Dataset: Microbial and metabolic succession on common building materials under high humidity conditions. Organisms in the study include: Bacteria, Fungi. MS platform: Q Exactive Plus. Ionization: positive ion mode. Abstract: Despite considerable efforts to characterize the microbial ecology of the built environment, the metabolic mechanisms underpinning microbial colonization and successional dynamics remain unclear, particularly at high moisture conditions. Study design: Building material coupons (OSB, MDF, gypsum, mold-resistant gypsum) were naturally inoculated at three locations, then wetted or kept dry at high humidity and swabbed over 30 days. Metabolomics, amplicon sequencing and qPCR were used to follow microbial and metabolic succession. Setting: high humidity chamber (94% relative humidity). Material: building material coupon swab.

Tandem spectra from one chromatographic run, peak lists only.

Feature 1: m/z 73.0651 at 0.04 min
m/e: 51.3257 51.5318 53.9563 55.0550 56.0501 59.5191 60.2648 66.0589 69.1145 73.0652
Relative: 71 61 66 714 119 77 77 77 83 999

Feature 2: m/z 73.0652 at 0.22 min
m/e: 53.4221 55.0549 56.0502 64.1355 73.0652
Relative: 77 644 131 85 999

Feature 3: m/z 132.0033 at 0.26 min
m/e: 60.0449 72.9376 73.0653 88.0045 90.9479 105.0700 113.9636
Relative: 42 999 67 32 231 32 730

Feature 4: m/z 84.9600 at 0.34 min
m/e: 56.9655 57.0339 67.0168 67.0547 84.9601
Relative: 999 110 94 193 412

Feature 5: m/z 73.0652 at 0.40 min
m/e: 51.5153 55.0548 56.0501 57.0343 60.2644 63.9401 70.7753 73.0652
Relative: 66 447 101 80 78 68 82 999

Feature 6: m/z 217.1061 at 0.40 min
m/e: 55.0548 57.0706 69.0704 73.0653 83.0495 89.0600 101.0600 111.0440 111.1168 129.1276 130.9787 131.0016 155.0700 156.0734 158.9735 173.0804 176.9835 199.0965 217.1050
Relative: 63 46 999 59 132 141 107 422 621 34 42 45 685 31 38 697 115 32 600

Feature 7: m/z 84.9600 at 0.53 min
m/e: 56.9654 57.0706 67.0171 67.0546 84.9599
Relative: 999 47 110 157 493

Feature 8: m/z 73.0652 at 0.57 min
m/e: 54.8730 55.0549 61.4854 67.3356 73.0652
Relative: 77 602 82 85 999

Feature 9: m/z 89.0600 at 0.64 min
m/e: 56.9654 61.0292 72.0450 72.0813 89.0603
Relative: 215 241 999 230 44

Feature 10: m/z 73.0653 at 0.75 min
m/e: 51.4768 55.0550 56.0502 56.4651 56.9655 57.0340 66.3916 67.5841 73.0653
Relative: 55 531 84 50 73 60 60 59 999

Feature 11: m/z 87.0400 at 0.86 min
m/e: 56.9655 59.0497 70.0656
Relative: 999 86 387

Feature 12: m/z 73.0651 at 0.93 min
m/e: 54.0279 55.0548 56.0499 59.5144 59.8569 64.8540 66.7822 67.4417 73.0653
Relative: 72 393 71 64 60 65 62 80 999

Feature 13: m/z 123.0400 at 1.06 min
m/e: 56.9654 68.9826 70.0130 79.0182 82.0141 86.9930 87.9935 88.0234 100.0243 105.0033 106.0039
Relative: 103 260 93 241 31 999 82 96 38 711 61

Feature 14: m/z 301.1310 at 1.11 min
m/e: 84.9599 186.9225 190.9162 198.8899 198.9393 214.9163 214.9711 215.0958 216.9010 216.9506 218.9098 232.9267 232.9814 233.1060 236.9197 237.9086 242.9476 250.9371 251.1159 254.9311 260.8903 282.9079
Relative: 999 109 121 334 104 894 287 158 406 290 721 736 316 264 792 118 90 143 108 264 105 105

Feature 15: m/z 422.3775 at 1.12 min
m/e: 84.9601 91.0545 186.9225 204.9336 214.9167 216.9494 232.9276 234.9612 236.9193 248.9001 250.9388 344.8730 362.8869 376.8553
Relative: 48 46 65 49 999 57 741 98 47 54 173 37 31 33

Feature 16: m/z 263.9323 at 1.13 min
m/e: 84.9600 172.9039 175.0639 190.9137 191.0358 200.8989 200.9720 217.0035 217.0521 218.9097 218.9826 219.0896 222.8983 222.9903 228.8942 228.9321 235.0145 235.0624 241.0000 246.9045 246.9417 247.0839
Relative: 319 115 96 105 106 71 402 173 74 100 999 393 81 182 73 108 90 126 122 101 142 221

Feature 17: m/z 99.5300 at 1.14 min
m/e: 56.9654 70.0130 79.0182 82.0141 88.0234
Relative: 999 174 505 61 231

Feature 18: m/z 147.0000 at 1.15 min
m/e: 68.9826 69.9833 82.0141 83.0146 84.0116 84.9600 86.9930 87.9937 88.9528 88.9906 100.0244 101.0252 102.0220 105.0033 106.0038 110.0087 111.0095 112.0062 128.0190 129.0200 130.0076 130.0162
Relative: 148 88 292 196 140 448 333 169 658 105 249 185 153 144 68 696 645 453 979 999 81 587

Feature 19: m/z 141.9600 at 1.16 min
m/e: 56.9427 56.9653 60.9582 72.9375 82.0141 83.0146 84.0115 84.9601 88.9529 95.0858 100.0244 100.9913 101.0251 102.0221 113.9637 118.0350 131.9741
Relative: 42 89 35 78 999 215 97 34 262 73 711 33 161 97 332 71 35

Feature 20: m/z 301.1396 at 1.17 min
m/e: 84.9600 145.0173 186.9220 188.9557 190.9160 198.8882 198.9400 214.9171 214.9711 216.9005 216.9498 218.9097 232.9274 232.9815 233.1055 234.9146 234.9610 236.9203 250.9375 254.9306 260.9552 301.1377
Relative: 821 89 239 93 73 180 84 999 113 343 120 651 811 204 214 74 94 461 99 218 81 579

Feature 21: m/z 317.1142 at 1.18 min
m/e: 84.9600 162.1819 186.9221 188.9555 204.9332 214.9169 216.9502 230.8895 232.9272 234.9606 248.9006 248.9544 250.9371 252.8952 258.8926 258.9459
Relative: 488 67 318 90 142 999 165 133 809 104 322 155 274 82 75 83

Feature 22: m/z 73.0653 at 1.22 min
m/e: 55.0548 56.9655 73.0652
Relative: 50 999 114

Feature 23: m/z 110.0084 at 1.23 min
m/e: 56.9654 69.0703 70.0130 79.0182 87.0044 88.0234
Relative: 999 36 196 690 88 399

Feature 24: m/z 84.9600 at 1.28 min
m/e: 56.9654 84.9600
Relative: 999 519

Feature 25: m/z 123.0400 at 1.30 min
m/e: 56.9654 68.9826 70.0130 79.0182 86.9929 87.9936 88.0233 100.0243 105.0032 106.0039
Relative: 113 278 81 271 999 91 117 33 667 69

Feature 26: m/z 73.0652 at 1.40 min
m/e: 50.3153 55.0549 56.0502 56.9654 57.7216 60.0907 66.8608 73.0653
Relative: 96 692 142 999 110 91 129 699

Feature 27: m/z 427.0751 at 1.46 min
m/e: 98.9757 143.0015 158.9960 170.9958 182.9962 189.0069 201.0067 213.0073 219.0167 237.0284 243.0171 261.0274 262.0311 265.0231 273.0290 279.0376 291.0371 321.0475
Relative: 77 64 172 263 122 87 219 35 178 65 412 999 67 36 65 321 36 61

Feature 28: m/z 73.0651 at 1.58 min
m/e: 55.0550 56.0501 56.9654 58.7194 59.3397 60.0967 62.6957 62.9326 73.0652
Relative: 670 74 79 50 47 52 63 54 999

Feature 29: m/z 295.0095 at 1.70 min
m/e: 97.0286 105.0182 115.0386 129.0176 133.0493 149.0228 157.0490 158.0531 174.9682
Relative: 35 34 195 164 45 39 999 111 43

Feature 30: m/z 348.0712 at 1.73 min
m/e: 98.9840 136.0614 151.0747 169.0354 273.8693
Relative: 85 999 55 285 55

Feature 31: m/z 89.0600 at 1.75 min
m/e: 56.9655 61.0290 72.0448 72.0813 89.0604
Relative: 248 84 999 256 95

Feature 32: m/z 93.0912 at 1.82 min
m/e: 56.9654 71.0294 75.0264 77.0388 84.9963 91.0544
Relative: 999 57 221 47 33 181

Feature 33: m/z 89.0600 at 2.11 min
m/e: 56.9652 61.0289 72.0449 72.0813 89.0599
Relative: 82 321 999 80 133

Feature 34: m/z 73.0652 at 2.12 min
m/e: 55.0548 56.0500 57.0339 73.0652
Relative: 546 123 64 999

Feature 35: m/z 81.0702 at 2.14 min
m/e: 53.0393 58.8886 67.0671 79.0548 81.0703
Relative: 55 53 59 739 999

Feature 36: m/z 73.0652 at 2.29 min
m/e: 53.5009 53.9987 55.0548 56.0501 57.0341 63.9377 66.0613 73.0652
Relative: 66 65 489 124 70 76 73 999

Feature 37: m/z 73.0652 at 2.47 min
m/e: 50.3967 53.0393 55.0549 56.9654 73.0653
Relative: 48 58 625 149 999

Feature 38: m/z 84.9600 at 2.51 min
m/e: 56.9655 57.0341 67.0171 67.0548 84.9601
Relative: 999 59 71 138 234

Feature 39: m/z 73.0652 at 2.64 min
m/e: 55.0548 61.4762 62.6929 63.5966 70.4819 73.0653
Relative: 742 99 109 110 129 999

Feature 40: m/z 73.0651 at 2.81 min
m/e: 52.1029 55.0549 56.0501 56.9654 60.4828 66.5689 71.0979 73.0652
Relative: 111 556 124 111 125 121 128 999

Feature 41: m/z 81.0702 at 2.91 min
m/e: 79.0546 81.0703
Relative: 607 999

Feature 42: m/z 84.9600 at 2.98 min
m/e: 56.9655 67.0170 67.0548 70.0400 84.9601
Relative: 999 99 155 107 433

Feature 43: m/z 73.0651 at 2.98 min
m/e: 50.4323 53.4192 55.0549 56.0501 56.9654 62.6959 70.6004 73.0652
Relative: 43 57 511 71 105 59 51 999

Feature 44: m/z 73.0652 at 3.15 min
m/e: 55.0549 56.0501 58.0640 60.2632 73.0653
Relative: 581 136 61 79 999

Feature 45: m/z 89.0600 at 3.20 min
m/e: 56.9653 61.0289 72.0450 72.0812
Relative: 91 330 999 240

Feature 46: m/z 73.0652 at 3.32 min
m/e: 55.0549 56.0500 56.9655 60.2638 61.8137 62.3140 73.0652
Relative: 449 124 91 43 50 42 999

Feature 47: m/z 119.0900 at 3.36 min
m/e: 60.9870 72.9375 78.9975 90.9479 91.0544 97.0076 102.0130
Relative: 33 151 317 130 999 217 288

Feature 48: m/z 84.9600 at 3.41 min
m/e: 56.9655 67.0172 67.0549 72.9182 84.9599
Relative: 999 109 149 64 253

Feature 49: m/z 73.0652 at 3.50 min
m/e: 50.6380 51.6362 55.0549 56.0501 62.7539 63.9297 68.7793 73.0653
Relative: 58 60 499 103 76 79 72 999

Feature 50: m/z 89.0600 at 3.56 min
m/e: 56.9654 61.0290 72.0448 72.0813 89.0601
Relative: 204 382 999 173 79

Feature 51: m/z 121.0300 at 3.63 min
m/e: 56.9653 59.0496 79.0545 84.9600 93.0701 102.9702 104.0088 121.0281
Relative: 51 41 32 999 89 71 31 106

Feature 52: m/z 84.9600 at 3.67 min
m/e: 56.9654 67.0168 67.0546 69.0339 84.9598
Relative: 999 136 267 61 274

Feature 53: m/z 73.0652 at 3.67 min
m/e: 50.2828 53.9055 55.0548 56.0500 56.9653 57.0342 59.6304 73.0654
Relative: 90 110 594 123 123 114 111 999

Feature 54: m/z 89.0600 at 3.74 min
m/e: 56.9654 61.0290 72.0450 72.0814
Relative: 358 376 999 84

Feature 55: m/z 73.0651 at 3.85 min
m/e: 55.0548 56.0500 61.7643 68.1894 73.0652
Relative: 574 152 108 133 999

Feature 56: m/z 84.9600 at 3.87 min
m/e: 56.9655 57.0342 67.0546 84.9600
Relative: 999 67 137 129

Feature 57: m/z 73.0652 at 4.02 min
m/e: 53.0391 53.4196 55.0549 56.0500 56.9654 59.4931 60.1476 62.6928 67.3988 70.9037 73.0653
Relative: 68 76 754 58 119 65 62 67 57 58 999

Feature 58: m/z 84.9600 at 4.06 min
m/e: 56.9654 57.0342 67.0546 74.0228 84.9600
Relative: 999 63 143 52 355

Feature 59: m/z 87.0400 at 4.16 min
m/e: 56.9655 59.0497 60.0812 70.0655
Relative: 999 240 63 445

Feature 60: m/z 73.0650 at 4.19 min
m/e: 55.0550 56.0501 62.2985 69.3969 73.0652
Relative: 527 91 55 70 999

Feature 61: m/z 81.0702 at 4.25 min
m/e: 56.9654 62.9125 64.0460 79.0546 81.0702
Relative: 65 46 47 815 999

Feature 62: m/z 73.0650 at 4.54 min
m/e: 51.7313 55.0549 56.0500 56.9653 57.0855 69.3730 70.1330 73.0653
Relative: 57 706 131 58 62 57 71 999

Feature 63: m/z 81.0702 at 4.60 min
m/e: 56.9849 79.0546 81.0702
Relative: 50 698 999
